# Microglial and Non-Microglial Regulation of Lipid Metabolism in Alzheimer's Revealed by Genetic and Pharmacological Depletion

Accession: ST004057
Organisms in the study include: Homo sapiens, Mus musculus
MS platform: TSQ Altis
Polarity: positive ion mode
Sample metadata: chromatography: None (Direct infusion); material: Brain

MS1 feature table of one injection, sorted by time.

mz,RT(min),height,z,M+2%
928.3,6.77,2.8e5,-,-
955.3,6.77,2.4e5,-,-
889.1,6.77,2.3e5,-,-
902.2,6.78,2.8e5,-,-
867.2,6.78,2.7e5,-,-
650.0,6.78,2.6e5,-,-
879.2,6.78,2.6e5,-,-
904.8,6.78,2.5e5,-,-
644.9,6.78,2.5e5,-,-
950.8,6.78,2.5e5,-,-
732.1,6.78,2.5e5,-,-
665.1,6.78,2.3e5,-,-
923.1,6.78,2.3e5,-,-
933.1,6.78,2.1e5,-,-
936.8,6.78,2.0e5,-,-
614.9,6.79,3.0e5,-,-
618.7,6.79,2.7e5,-,-
621.7,6.79,2.6e5,-,-
965.6,6.79,2.0e5,-,-
821.0,6.81,3.0e5,-,-
671.6,6.81,2.1e5,-,-
706.6,6.83,3.3e5,-,-
871.4,6.83,2.8e5,-,-
827.7,6.85,2.9e5,-,-
889.6,6.85,2.7e5,-,-
970.5,6.85,2.0e5,-,-
963.1,6.85,2.0e5,-,-
875.9,6.85,1.9e5,-,-
666.6,6.86,2.9e5,-,-
877.1,6.86,2.7e5,-,-
882.2,6.86,2.6e5,-,-
663.7,6.86,2.5e5,-,-
927.5,6.86,2.3e5,-,-
613.0,6.87,2.6e5,-,-
987.0,6.87,2.3e5,-,-
656.2,6.87,2.2e5,-,-
615.6,6.87,2.1e5,-,-
885.5,6.89,3.2e5,-,-
702.4,6.89,2.6e5,-,-
720.3,6.89,2.0e5,-,-
664.7,6.90,3.0e5,-,-
954.5,6.93,2.7e5,-,-
860.1,6.93,2.3e5,-,-
703.0,6.93,1.4e5,-,-
677.4,6.94,2.3e5,-,-
874.8,6.95,2.6e5,-,-
